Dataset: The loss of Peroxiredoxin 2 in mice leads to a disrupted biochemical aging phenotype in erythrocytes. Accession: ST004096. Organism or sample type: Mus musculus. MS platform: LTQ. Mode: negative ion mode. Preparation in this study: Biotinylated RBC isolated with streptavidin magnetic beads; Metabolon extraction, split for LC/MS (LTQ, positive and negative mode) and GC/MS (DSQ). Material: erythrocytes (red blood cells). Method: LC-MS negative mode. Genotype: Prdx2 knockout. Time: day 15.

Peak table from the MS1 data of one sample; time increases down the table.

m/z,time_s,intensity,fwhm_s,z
266.4,362,3.9e3,8,-
344.1,362,3.6e3,2,-
918.7,362,2.7e3,2,-
156.2,362,2.5e3,2,-
879.1,363,1.1e4,5,-
636.9,363,7.1e3,10,-
691.6,363,6.4e3,6,-
828.4,363,5.4e3,13,-
535.5,363,4.8e3,5,-
668.1,363,4.8e3,6,-
920.3,363,2.5e3,2,-
561.6,363,1.5e4,32,-
843.4,363,7.4e3,4,-
776.7,363,7.3e3,5,-
505.2,363,7.1e3,3,-
890.1,363,6.2e3,6,-
428.5,363,5.6e3,6,-
808.0,363,5.2e3,4,-
610.8,363,4.4e3,6,-
596.5,363,3.9e3,7,-
580.4,363,3.2e3,4,-
492.2,363,2.6e3,3,-
845.3,364,1.5e4,13,-
506.2,364,1.0e4,10,-
709.1,364,7.8e3,3,-
191.2,364,6.1e3,24,-
507.3,364,5.9e3,6,-
863.9,364,5.6e3,2,-
734.6,364,4.2e3,3,-
624.7,364,3.3e3,3,-
474.6,364,9.2e3,2,-
202.1,364,5.7e3,4,-
651.7,364,4.9e3,14,-
384.6,364,4.4e3,4,-
592.7,364,4.0e3,8,-
449.3,364,3.3e3,3,-
383.2,364,3.2e3,4,-
653.3,364,3.2e3,3,-
178.3,364,9.9e3,10,-
595.8,364,9.2e3,2,-
399.9,364,8.1e3,8,-
342.6,364,6.8e3,3,-
652.7,364,5.5e3,8,-
704.7,364,4.0e3,3,-
838.1,364,3.5e3,4,-
111.1,365,1.2e4,6,-
261.3,365,1.0e4,4,-
452.4,365,8.1e3,4,-
695.7,365,6.0e3,4,-
416.2,365,4.9e3,5,-
555.6,365,4.8e3,4,-
498.3,365,4.8e3,4,-
433.4,365,4.6e3,2,-
594.7,365,4.2e3,3,-
289.0,365,3.1e3,2,-
563.7,365,2.7e3,4,-
396.6,365,1.4e4,2,-
397.5,365,1.1e4,5,-
582.5,365,8.4e3,17,-
276.4,365,8.0e3,6,-
638.7,365,7.9e3,8,-
885.3,365,7.0e3,3,-
391.6,365,6.9e3,3,-
307.3,365,6.1e3,3,-
597.4,365,5.9e3,4,-
388.8,365,5.5e3,5,-
732.7,365,5.1e3,7,-
427.5,365,4.8e3,6,-
323.3,365,4.8e3,2,-
385.2,365,4.5e3,19,-
878.7,365,4.4e3,4,-
362.9,365,4.2e3,3,-
440.1,365,3.5e3,6,-
451.3,365,3.2e3,4,-
796.5,365,2.2e3,3,-
352.8,366,1.3e4,3,-
661.7,366,1.2e4,7,-
694.1,366,1.1e4,4,-
370.9,366,9.7e3,3,-
407.6,366,8.3e3,13,-
520.6,366,6.7e3,6,-
752.5,366,5.8e3,2,-
356.1,366,5.0e3,5,-
606.7,366,4.9e3,2,-
536.6,366,4.7e3,5,-
822.6,366,4.1e3,3,-
361.3,366,3.7e3,2,-
401.5,366,3.6e3,4,-
329.1,366,1.6e4,4,-
888.2,366,1.5e4,2,-
398.2,366,1.2e4,6,-
803.4,366,9.1e3,8,-
420.3,366,9.0e3,7,-
592.5,366,7.3e3,10,-
692.6,366,6.7e3,8,-
352.5,366,6.5e3,10,-
595.2,366,6.4e3,4,-
639.8,366,6.1e3,4,-
855.9,366,6.1e3,3,-
733.7,366,5.3e3,6,-
748.6,366,4.0e3,4,-
321.4,366,3.9e3,11,-
816.4,366,3.3e3,4,-
771.7,366,2.9e3,4,-
290.2,366,2.9e3,8,-
721.6,366,1.1e4,4,-
356.7,366,8.9e3,4,-
375.2,366,7.8e3,4,-
507.7,366,7.6e3,13,-
708.1,366,6.9e3,3,-
423.4,366,5.1e3,4,-
238.2,366,4.7e3,6,-
378.4,366,4.6e3,7,-
376.3,366,4.5e3,3,-
235.3,366,4.2e3,3,-
740.5,366,3.0e3,4,-
927.8,366,2.4e3,4,-
792.5,367,1.4e4,4,-
694.8,367,1.2e4,2,-
804.6,367,1.2e4,2,-
693.7,367,1.2e4,4,-
264.3,367,1.2e4,11,-
265.3,367,7.9e3,5,-
667.7,367,6.5e3,3,-
421.4,367,6.0e3,2,-
635.7,367,5.7e3,5,-
807.1,367,5.5e3,6,-
310.4,367,5.2e3,6,-
902.6,367,5.1e3,3,-
676.8,367,3.6e3,6,-
669.5,367,3.6e3,10,-
475.4,367,1.1e4,9,-
399.4,367,1.0e4,4,-
886.5,367,8.4e3,4,-
689.6,367,8.4e3,8,-
229.9,367,6.2e3,3,-
393.1,367,5.8e3,4,-
442.4,367,5.8e3,3,-
688.7,367,5.7e3,5,-
408.5,367,5.5e3,2,-
623.8,367,5.4e3,10,-
674.8,367,4.5e3,11,1
493.3,367,4.3e3,4,-
807.5,367,4.2e3,2,-
521.5,367,4.0e3,13,-
335.4,367,3.7e3,12,-
678.2,367,3.6e3,6,-
328.5,368,1.5e4,3,-
680.7,368,9.3e3,6,-
562.6,368,6.2e3,7,-
433.4,368,4.3e3,5,-
901.0,368,4.1e3,5,-
156.2,368,4.0e3,23,-
626.7,368,4.0e3,6,-
456.4,368,3.4e3,8,-
234.1,368,3.3e3,2,-
695.3,368,9.5e3,6,1
474.6,368,7.4e3,6,-
476.5,368,7.3e3,12,-
690.5,368,6.5e3,6,-
258.4,368,6.0e3,10,-
734.8,368,6.0e3,4,-
609.9,368,5.4e3,5,-
864.2,368,5.1e3,2,-
251.2,368,5.1e3,3,-
705.8,368,4.9e3,3,-
900.0,368,4.0e3,4,-
838.6,368,3.6e3,10,-
440.8,368,3.5e3,6,-
110.3,368,3.5e3,5,-
564.6,368,3.3e3,4,-
928.9,368,3.3e3,3,-
435.5,368,2.7e3,5,-
414.1,368,2.6e3,3,-
407.1,368,1.4e4,3,-
802.4,368,1.4e4,9,-
177.2,368,8.0e3,17,-
477.2,368,7.8e3,2,-
668.5,368,7.7e3,6,-
226.3,368,5.9e3,9,-
349.4,368,5.1e3,4,-
371.5,368,3.7e3,2,-
376.5,368,3.3e3,5,-
628.5,368,3.1e3,6,-
308.4,368,2.8e3,2,-
659.6,369,1.4e4,7,-
885.6,369,9.6e3,5,-
231.1,369,9.3e3,10,-
689.2,369,8.2e3,3,-
324.4,369,5.6e3,8,-
825.6,369,4.9e3,7,-
828.0,369,4.8e3,3,-
416.6,369,4.4e3,3,-
534.6,369,3.8e3,4,-
919.4,369,3.6e3,6,-
462.4,369,3.4e3,5,-
768.5,369,2.9e3,6,-
120.1,369,1.4e4,27,-
298.5,369,1.3e4,4,-
720.7,369,9.8e3,10,-
401.1,369,9.0e3,2,-
638.5,369,7.7e3,6,1
357.8,369,7.5e3,2,-
855.2,369,5.0e3,13,-
611.0,369,4.9e3,4,-
386.3,369,4.7e3,4,-
412.6,369,4.6e3,4,-
687.5,369,3.9e3,3,-
234.9,369,3.4e3,4,-
195.1,370,8.8e3,4,-
693.5,370,8.7e3,2,-
870.3,370,7.0e3,7,-
507.2,370,5.7e3,5,-
394.2,370,5.6e3,2,-
341.4,370,5.4e3,13,-
633.8,370,4.1e3,5,-
929.5,370,2.7e3,3,-
861.4,370,1.5e4,5,-
527.3,370,1.4e4,3,-
162.2,370,1.2e4,32,-
901.6,370,8.4e3,6,-
374.2,370,8.3e3,5,-
751.5,370,8.2e3,4,-
674.4,370,7.7e3,2,-
194.3,370,7.7e3,7,-
705.4,370,6.8e3,5,-
724.5,370,6.2e3,2,-
296.3,370,6.0e3,14,-
382.4,370,5.9e3,14,-
903.9,370,5.6e3,4,-
268.5,370,5.6e3,3,-
675.7,370,5.4e3,2,-
856.3,370,5.2e3,9,-
606.5,370,4.5e3,4,-
878.5,370,4.4e3,3,-
323.3,370,4.2e3,4,-
778.5,370,3.9e3,9,-
422.8,370,3.9e3,2,-
337.3,370,3.9e3,4,-
917.9,370,3.7e3,5,-
711.7,370,3.3e3,4,-
373.5,370,1.3e4,9,-
636.7,370,8.1e3,3,-
400.2,370,7.9e3,2,-
691.6,370,6.0e3,6,-
626.4,370,5.1e3,3,-
633.3,370,4.7e3,6,-
595.5,370,3.7e3,7,-
587.5,370,3.5e3,7,-
541.9,370,2.6e3,2,-
512.4,370,2.5e3,4,-
441.4,371,9.8e3,4,-
507.6,371,8.6e3,3,-
704.9,371,6.9e3,2,-
431.1,371,5.8e3,3,-
666.0,371,5.4e3,4,-
292.4,371,4.7e3,9,-
421.6,371,4.3e3,6,-
429.6,371,3.9e3,5,-
362.6,371,3.7e3,2,-
823.4,371,3.1e3,5,-
486.7,371,2.7e3,3,-
887.7,371,1.1e4,4,1
210.1,371,1.0e4,18,-
846.1,371,8.6e3,6,-
420.5,371,7.9e3,6,-
689.6,371,7.3e3,2,-
776.9,371,5.6e3,5,-
654.7,371,5.1e3,17,-
703.8,371,5.0e3,6,-
477.6,371,5.0e3,3,-
437.5,371,4.7e3,2,-
891.8,371,4.1e3,2,-
247.1,371,3.8e3,7,-
307.3,371,3.7e3,5,-
378.5,371,3.4e3,4,-
300.5,372,1.0e4,3,-
866.1,372,8.1e3,7,-
552.6,372,7.9e3,7,-
637.8,372,7.2e3,3,-
863.2,372,7.0e3,9,-
709.1,372,5.4e3,5,-
395.5,372,5.1e3,3,-
382.8,372,4.5e3,2,-
707.4,372,4.3e3,4,-
809.5,372,4.3e3,2,-
401.7,372,3.4e3,8,-
828.3,372,3.3e3,7,-
538.5,372,3.1e3,3,-
915.5,372,8.7e3,3,-
886.1,372,6.3e3,5,-
862.6,372,6.0e3,4,-
807.4,372,5.8e3,3,-
369.5,372,5.0e3,8,-
397.0,372,4.5e3,6,-
901.2,372,4.4e3,3,-
596.5,372,3.3e3,5,-
336.7,372,3.0e3,2,-
879.0,372,2.9e3,3,-
872.2,372,9.7e3,2,-
249.2,372,8.1e3,7,-
505.5,372,6.6e3,10,-
842.0,372,6.0e3,7,-
235.2,372,5.1e3,4,-
218.2,372,4.6e3,10,-
644.4,372,4.6e3,4,-
504.5,372,4.5e3,4,-
423.3,372,4.2e3,6,-
710.5,372,4.0e3,5,-
289.1,372,3.8e3,10,-
425.9,372,3.7e3,4,-
322.9,372,3.7e3,6,-
263.2,372,3.6e3,10,-
321.6,372,2.9e3,2,-
482.5,372,2.2e3,3,-
469.0,372,2.1e3,3,-
851.2,372,1.9e3,4,-
415.3,373,1.4e4,5,1
750.5,373,1.2e4,12,-
868.0,373,1.0e4,5,-
312.5,373,9.4e3,2,-
901.9,373,6.8e3,5,-
843.3,373,5.3e3,7,-
407.2,373,5.1e3,3,-
808.7,373,5.0e3,3,-
443.3,373,4.4e3,10,-
305.3,373,4.1e3,7,-
294.2,373,3.5e3,2,-
847.2,373,1.1e4,8,-
871.4,373,6.2e3,4,-
855.6,373,5.4e3,5,-
708.5,373,5.0e3,3,-
382.5,373,4.9e3,2,-
724.7,373,2.8e3,2,-
422.5,373,2.6e3,9,-
794.2,374,1.5e4,6,1
902.8,374,8.4e3,6,-
464.1,374,7.8e3,7,-
854.0,374,7.3e3,8,-
221.2,374,4.5e3,15,-
304.4,374,3.8e3,4,-
840.3,374,2.9e3,7,-
735.1,374,2.9e3,5,-
361.3,374,2.3e3,6,-
916.4,374,5.7e3,5,-
224.2,374,4.4e3,5,-
477.3,374,3.3e3,6,-
349.3,374,3.3e3,5,-
721.9,375,6.4e3,2,-
889.4,375,6.1e3,3,-
830.3,375,5.0e3,3,-
462.4,375,4.7e3,3,-
268.3,375,4.0e3,5,-
735.5,375,3.4e3,5,-
639.6,375,3.2e3,5,-
585.2,375,3.2e3,4,-
454.9,375,2.7e3,2,-
468.0,375,2.4e3,2,-
808.0,375,1.2e4,5,1
793.6,375,1.1e4,4,-
736.4,375,1.0e4,5,1
372.0,375,8.1e3,7,-
811.6,375,7.9e3,4,-
399.5,375,7.8e3,2,-
738.6,375,5.6e3,3,-
355.5,375,4.9e3,6,-
324.4,375,4.6e3,3,-
442.3,375,4.0e3,3,-
390.4,375,3.1e3,5,-
564.6,375,2.8e3,3,-
554.6,375,1.4e4,3,-
464.6,375,7.6e3,5,-
504.8,375,6.7e3,4,-
396.4,375,6.6e3,4,-
846.4,375,6.2e3,5,-
788.2,375,5.8e3,4,-
237.2,375,5.6e3,10,-
216.2,375,5.0e3,3,-
449.5,375,4.9e3,3,-
878.5,375,4.5e3,2,-
665.8,375,3.7e3,3,-
707.9,375,3.4e3,3,-
742.7,375,2.8e3,4,-
238.3,375,2.8e3,4,-
508.8,375,2.8e3,5,-
607.6,375,2.7e3,3,-
675.9,375,2.3e3,3,-
950.7,375,1.5e3,3,-
901.7,376,9.6e3,3,-
309.3,376,9.1e3,7,-
810.5,376,6.9e3,6,-
386.7,376,6.3e3,7,-
392.6,376,6.2e3,3,-
440.5,376,4.8e3,3,-
618.7,376,4.5e3,3,-
456.7,376,4.4e3,3,-
394.3,376,3.7e3,5,-
597.4,376,3.5e3,4,-
679.6,376,3.4e3,2,-
388.0,376,3.1e3,2,-
